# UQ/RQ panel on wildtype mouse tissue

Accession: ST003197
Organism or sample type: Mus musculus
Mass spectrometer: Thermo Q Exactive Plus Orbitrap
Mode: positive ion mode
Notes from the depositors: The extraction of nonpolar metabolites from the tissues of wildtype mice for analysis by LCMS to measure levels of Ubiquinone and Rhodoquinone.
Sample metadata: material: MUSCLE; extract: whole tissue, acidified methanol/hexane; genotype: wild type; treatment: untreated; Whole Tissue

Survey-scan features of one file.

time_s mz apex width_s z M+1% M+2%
361 788.609 4.0e4 38 - - -
361 820.601 3.4e4 23 - - -
361 757.578 3.2e4 15 - - -
361 825.589 2.8e4 9 - - -
361 727.470 2.8e4 5 - - -
361 755.568 2.6e4 3 - - -
361 735.520 2.2e4 5 - - -
362 842.699 5.2e4 17 - - -
362 811.577 4.3e4 26 - - -
362 827.586 3.5e4 4 - - -
362 792.553 3.2e4 8 - - -
362 759.579 3.2e4 5 - - -
362 662.442 2.9e4 38 - - -
362 714.580 2.7e4 9 1 52 -
362 968.694 2.6e4 11 - - -
362 689.502 2.6e4 18 1 51 106
362 733.556 2.5e4 9 - - -
362 605.525 2.5e4 24 - - -
362 743.415 2.4e4 9 - - -
362 692.484 2.3e4 12 - - -
362 790.581 2.2e4 17 - - -
362 812.638 2.0e4 12 - - -
362 847.624 3.2e4 30 - - -
362 977.699 2.1e4 11 - - -
363 903.709 5.2e4 5 - - -
363 829.618 3.9e4 12 - - -
363 726.459 3.4e4 15 - - -
363 837.564 3.4e4 5 - - -
363 949.638 3.2e4 3 - - -
363 789.618 3.1e4 4 - - -
363 960.709 2.7e4 7 - - -
363 800.565 2.4e4 7 - - -
363 947.704 5.3e4 10 - - -
363 949.808 3.8e4 6 - - -
363 817.616 2.5e4 7 - - -
363 796.671 2.1e4 3 - - -
364 985.699 2.8e4 15 1 79 -
364 828.622 2.7e4 9 - - -
364 962.723 2.6e4 7 - - -
364 846.623 2.5e4 36 - - -
365 809.558 2.5e4 6 - - -
365 810.543 2.5e4 10 - - -
365 691.487 2.4e4 2 - - -
365 766.522 3.0e4 10 - - -
365 681.500 2.6e4 22 - - -
365 975.736 2.1e4 4 - - -
367 858.756 3.0e4 4 1 48 -
368 856.653 4.9e4 6 - - -
368 649.439 4.5e4 6 - - -
368 827.621 4.3e4 4 - - -
368 675.498 4.1e4 10 - - -
368 863.697 3.7e4 4 - - -
368 888.755 3.6e4 16 - - -
368 900.685 3.2e4 9 - - -
368 761.584 2.8e4 18 - - -
368 956.741 2.8e4 7 - - -
368 755.564 2.5e4 4 - - -
368 837.702 2.4e4 6 - - -
368 636.422 2.1e4 20 - - -
368 671.473 4.6e4 5 - - -
368 967.696 3.9e4 8 - - -
368 661.442 3.3e4 16 - - -
368 659.515 3.0e4 6 - - -
368 825.577 3.0e4 6 1 58 -
368 815.638 2.9e4 12 - - -
368 642.597 2.5e4 10 - - -
368 691.494 2.2e4 2 - - -
368 805.580 2.0e4 9 - - -
368 958.716 2.0e4 15 - - -
369 636.592 2.9e4 15 1 40 96
369 692.617 2.8e4 17 1 42 -
371 813.608 4.7e4 9 - - -
371 856.644 4.2e4 4 - - -
371 809.559 3.4e4 9 - - -
371 674.505 3.2e4 14 - - -
371 795.525 2.5e4 5 - - -
372 880.640 3.6e4 6 - - -
372 823.569 2.7e4 15 - - -
372 600.472 2.5e4 17 - - -
372 634.646 2.9e4 81 - - -
373 687.400 4.4e4 20 - - -
373 675.487 4.0e4 9 - - -
373 671.461 3.8e4 5 - - -
373 648.473 3.7e4 11 - - -
373 654.610 3.6e4 15 - - -
373 950.807 3.2e4 7 - - -
373 691.498 3.1e4 7 - - -
373 810.546 3.0e4 44 - - -
373 900.667 2.2e4 10 - - -
373 960.697 2.2e4 9 - - -
374 967.680 4.3e4 13 - - -
374 814.644 4.0e4 14 - - -
374 957.710 3.9e4 31 1 66 -
374 853.599 3.6e4 6 - - -
374 769.602 3.5e4 9 - - -
374 659.532 3.3e4 17 - - -
374 965.708 3.2e4 10 - - -
374 602.613 3.0e4 7 - - -
374 705.512 2.8e4 23 - - -
374 623.503 2.6e4 14 - - -
374 627.388 2.5e4 12 - - -
374 745.537 2.4e4 6 - - -
374 993.670 2.2e4 25 - - -
374 737.495 2.2e4 5 - - -
374 744.577 2.2e4 31 - - -
375 949.806 5.2e4 7 - - -
375 699.398 5.2e4 49 - - -
375 856.638 4.8e4 6 - - -
375 793.555 4.5e4 33 - - -
375 601.611 3.9e4 104 - - -
375 859.695 3.8e4 6 - - -
375 890.661 3.8e4 15 - - -
375 797.547 3.4e4 15 - - -
375 755.562 3.2e4 12 - - -
375 646.624 2.9e4 44 - - -
375 771.604 2.8e4 82 - - -
375 687.381 5.6e4 16 - - -
375 629.615 4.5e4 32 - - -
375 963.725 4.1e4 18 - - -
375 818.475 4.0e4 38 - - -
375 840.692 4.0e4 16 - - -
375 757.602 3.9e4 4 - - -
375 827.604 3.8e4 6 - - -
375 829.612 3.8e4 3 - - -
375 608.578 3.7e4 46 1 48 -
375 788.598 3.6e4 7 - - -
375 753.494 3.6e4 15 - - -
375 766.522 3.3e4 109 - - -
375 609.357 3.3e4 9 1 31 -
375 777.569 3.0e4 23 - - -
375 733.551 2.9e4 47 - - -
375 800.573 2.8e4 22 - - -
375 761.590 2.6e4 5 - - -
375 637.394 2.6e4 50 - - -
375 995.695 2.4e4 8 - - -
375 830.631 2.4e4 14 - - -
375 784.612 2.3e4 16 - - -
375 666.456 2.3e4 10 - - -
375 812.648 2.2e4 10 - - -
375 706.489 2.1e4 26 - - -
376 860.686 2.1e4 13 - - -
376 629.481 4.2e4 17 - - -
376 691.487 2.6e4 7 - - -
376 849.595 2.5e4 4 - - -
376 735.521 2.3e4 15 - - -
376 804.597 2.1e4 20 - - -
377 875.778 2.2e4 3 - - -
378 676.443 4.2e4 9 - - -
378 888.742 2.9e4 4 - - -
378 938.241 2.2e4 12 1 82 -
378 660.501 2.1e4 41 - - -
378 677.466 5.3e4 10 - - -
378 650.431 5.1e4 17 - - -
378 961.707 5.0e4 23 1 80 -
378 627.595 2.9e4 20 - - -
378 659.516 2.8e4 6 - - -
378 880.616 2.3e4 4 - - -
378 987.719 2.3e4 38 - - -
378 633.431 2.2e4 6 - - -
378 605.612 2.2e4 11 - - -
379 953.725 5.3e4 4 - - -
379 757.577 3.7e4 4 - - -
379 758.451 3.7e4 7 - - -
379 845.625 3.5e4 54 - - -
379 880.736 3.0e4 7 - - -
379 622.418 2.5e4 12 - - -
379 769.612 2.3e4 33 - - -
379 814.655 3.2e4 9 - - -
379 703.510 2.4e4 17 - - -
380 753.498 3.0e4 36 - - -
380 861.636 2.7e4 8 - - -
380 751.503 2.5e4 12 - - -
381 672.517 2.7e4 66 - - -
381 600.490 2.6e4 7 - - -
381 912.226 2.6e4 9 1 58 -
381 727.464 2.8e4 30 - - -
381 925.237 2.7e4 12 - - -
381 723.490 2.3e4 6 - - -
382 671.467 5.2e4 34 - - -
382 803.606 4.4e4 35 - - -
382 683.429 3.8e4 16 1 45 -
382 817.614 3.0e4 13 - - -
382 798.677 2.6e4 26 - - -
382 743.437 2.6e4 47 - - -
383 760.582 3.9e4 81 - - -
383 796.537 3.5e4 42 - - -
383 651.438 3.2e4 17 - - -
383 797.638 2.8e4 7 - - -
383 703.514 2.5e4 26 - - -
383 813.609 5.3e4 21 - - -
383 657.515 5.3e4 18 - - -
383 859.694 5.1e4 28 - - -
383 837.576 4.4e4 15 - - -
383 629.485 4.4e4 11 1 44 -
383 967.662 4.4e4 13 - - -
383 950.674 4.3e4 13 - - -
383 901.669 4.3e4 9 - - -
383 635.414 4.0e4 13 - - -
383 793.562 3.9e4 16 - - -
383 840.689 3.8e4 14 - - -
383 864.624 3.7e4 21 - - -
383 757.602 3.7e4 4 - - -
383 675.497 3.6e4 4 - - -
383 957.708 3.6e4 12 - - -
383 661.454 3.5e4 6 - - -
383 707.477 3.5e4 48 - - -
383 758.471 3.4e4 23 - - -
383 816.673 3.4e4 9 - - -
383 639.413 3.3e4 89 - - -
383 880.747 3.3e4 15 - - -
383 795.540 3.2e4 8 - - -
383 792.548 3.2e4 90 - - -
383 786.590 3.2e4 49 - - -
383 977.680 3.2e4 10 - - -
383 749.531 3.0e4 22 - - -
383 833.422 3.0e4 10 - - -
383 689.487 2.9e4 6 - - -
383 849.600 2.7e4 14 - - -
383 823.573 2.7e4 6 - - -
383 662.445 2.7e4 25 - - -
383 948.683 2.6e4 5 - - -
383 646.622 2.6e4 59 1 40 -
383 856.623 2.6e4 13 - - -
383 812.614 2.5e4 6 - - -
383 646.459 2.3e4 34 - - -
383 853.593 2.3e4 6 - - -
383 746.557 2.2e4 12 - - -
383 862.618 2.2e4 19 - - -
383 805.582 2.1e4 5 - - -
383 719.488 2.1e4 22 - - -
383 777.582 2.1e4 5 - - -
383 848.628 2.1e4 44 - - -
384 687.518 2.1e4 23 - - -
385 949.683 5.3e4 8 - - -
385 855.613 3.8e4 4 - - -
385 721.491 2.8e4 62 - - -
385 775.447 2.8e4 49 - - -
385 796.666 2.3e4 4 - - -
386 964.727 2.8e4 4 - - -
386 799.683 2.4e4 7 - - -
387 699.408 3.9e4 6 - - -
387 821.594 2.8e4 7 - - -
387 667.407 2.1e4 14 - - -
388 926.682 3.9e4 4 - - -
388 631.623 5.0e4 14 - - -
388 814.651 3.7e4 5 - - -
388 731.410 3.6e4 31 - - -
388 902.684 3.2e4 6 - - -
388 809.543 2.7e4 6 - - -
388 609.358 2.4e4 4 - - -
388 838.597 2.1e4 15 - - -
389 955.773 5.7e4 7 1 74 -
389 839.665 4.3e4 7 - - -
389 890.653 3.5e4 11 - - -
389 675.488 3.5e4 6 - - -
389 961.712 3.4e4 20 - - -
389 788.597 3.3e4 13 - - -
389 952.677 3.0e4 7 - - -
389 691.485 2.5e4 7 - - -
389 726.453 2.4e4 10 - - -
389 975.721 2.1e4 12 - - -
389 774.434 4.1e4 7 - - -
389 843.684 3.9e4 4 - - -
389 827.591 3.8e4 10 - - -
389 654.605 2.9e4 14 - - -
389 629.476 2.9e4 7 1 55 -
389 629.619 2.8e4 7 - - -
389 683.447 2.7e4 13 1 53 -
389 899.663 2.7e4 7 - - -
389 600.472 2.5e4 154 - - -
389 702.402 2.5e4 12 - - -
389 769.602 2.1e4 4 - - -
390 949.686 5.4e4 4 - - -
390 785.575 4.9e4 7 - - -
390 916.694 4.6e4 17 - - -
390 856.639 3.7e4 3 - - -
390 657.517 3.2e4 7 - - -
390 833.437 3.2e4 8 - - -
390 963.711 3.2e4 6 - - -
390 950.818 2.9e4 7 - - -
390 900.672 2.6e4 9 - - -
390 681.495 2.3e4 17 - - -
390 833.589 2.3e4 17 - - -
390 750.524 2.1e4 15 - - -
390 958.730 2.0e4 6 - - -
391 948.722 3.6e4 7 - - -
391 829.608 3.1e4 17 - - -
391 654.613 2.7e4 13 - - -
391 974.741 2.1e4 10 - - -
392 797.562 3.2e4 13 - - -
392 619.623 2.1e4 29 - - -
392 726.464 2.1e4 19 - - -
392 925.798 5.3e4 4 1 43 -
392 748.524 2.4e4 4 - - -
394 679.468 3.1e4 4 - - -
394 799.575 4.0e4 5 - - -
394 648.465 2.8e4 14 - - -
394 635.424 2.5e4 7 - - -
395 670.623 2.7e4 15 - - -
395 955.760 4.0e4 6 - - -
395 950.674 3.1e4 4 - - -
395 861.774 3.0e4 6 - - -
395 751.520 2.2e4 4 - - -
396 853.588 2.5e4 7 1 71 -
396 723.486 2.1e4 11 1 42 -
397 860.788 5.7e4 7 - - -
397 661.449 2.8e4 5 - - -
397 682.645 3.1e4 23 - - -
398 887.687 5.6e4 9 - - -
398 694.636 4.7e4 21 1 38 -
398 757.577 3.2e4 5 - - -
398 759.584 3.2e4 6 - - -
398 800.575 2.9e4 37 - - -
398 861.617 2.8e4 4 - - -
398 825.573 2.7e4 5 - - -
398 789.599 2.2e4 8 - - -
398 862.776 2.1e4 7 - - -
399 664.626 4.1e4 18 1 48 -
399 840.709 4.0e4 7 - - -
399 655.382 3.9e4 30 - - -
399 901.677 3.7e4 6 - - -
399 629.616 3.5e4 41 - - -
399 834.763 3.2e4 6 1 50 -
399 691.493 2.2e4 4 - - -
399 749.533 2.1e4 28 - - -
399 839.689 5.7e4 8 - - -
399 774.448 4.8e4 6 - - -
399 673.488 4.6e4 26 1 51 -
399 944.719 4.1e4 10 - - -
399 837.584 4.1e4 28 - - -
399 916.697 4.0e4 4 - - -
399 967.684 3.8e4 24 - - -
399 950.662 3.7e4 9 - - -
399 803.607 3.5e4 96 - - -
399 827.601 3.4e4 13 - - -
399 890.658 3.4e4 12 - - -
399 853.594 3.4e4 10 - - -
399 624.592 3.3e4 38 1 49 -
399 761.579 3.3e4 33 - - -
399 777.576 2.6e4 22 - - -
399 812.616 2.6e4 20 - - -
399 956.764 2.6e4 8 - - -
399 602.608 2.5e4 6 - - -
400 605.405 4.5e4 33 - - -
400 702.414 3.8e4 10 - - -
400 942.713 3.2e4 6 - - -
400 954.724 2.9e4 25 - - -
400 758.593 2.8e4 14 - - -
400 815.640 2.7e4 6 - - -
400 774.572 2.7e4 11 - - -
400 796.666 2.2e4 6 - - -
400 609.359 2.1e4 12 - - -
400 843.724 3.3e4 7 - - -
401 704.511 2.1e4 27 - - -
401 622.432 2.0e4 7 - - -
402 667.645 4.2e4 18 - - -
402 774.435 3.7e4 2 - - -
402 829.633 3.2e4 8 1 83 -
402 659.533 2.9e4 5 - - -
402 751.503 2.5e4 6 - - -
402 977.701 2.3e4 14 - - -
402 667.398 2.3e4 5 - - -
402 955.774 4.1e4 2 - - -
402 755.567 2.8e4 10 - - -
402 745.531 2.7e4 7 - - -
402 888.770 2.4e4 4 - - -
402 833.596 2.4e4 3 - - -
402 838.608 2.4e4 7 - - -
404 929.709 5.2e4 6 - - -
404 863.618 5.0e4 5 - - -
404 788.601 3.2e4 14 - - -
404 847.623 3.0e4 42 - - -
404 957.723 2.9e4 10 - - -
404 851.575 2.6e4 4 - - -
404 989.710 2.2e4 4 - - -
404 767.522 2.1e4 47 - - -
404 832.624 2.1e4 9 - - -
405 855.646 5.7e4 5 - - -
405 949.690 5.7e4 33 - - -
405 677.473 5.3e4 27 - - -
405 899.736 5.2e4 4 - - -
405 679.465 5.2e4 17 - - -
405 799.574 5.1e4 36 - - -
405 811.576 4.2e4 57 - - -
405 973.749 4.2e4 17 - - -
405 759.577 3.8e4 52 - - -
405 757.598 3.8e4 9 - - -
405 829.620 3.5e4 4 1 57 -
405 861.622 3.4e4 42 - - -
405 688.526 3.3e4 29 - - -
405 639.413 3.2e4 36 - - -
405 631.471 2.9e4 18 - - -
405 676.441 2.8e4 9 - - -
405 797.549 2.7e4 10 - - -
405 715.450 2.7e4 9 - - -
405 674.494 2.6e4 9 - - -
405 954.739 2.5e4 9 - - -
405 960.720 2.5e4 10 - - -
405 703.510 2.5e4 20 - - -
405 627.596 2.4e4 31 - - -
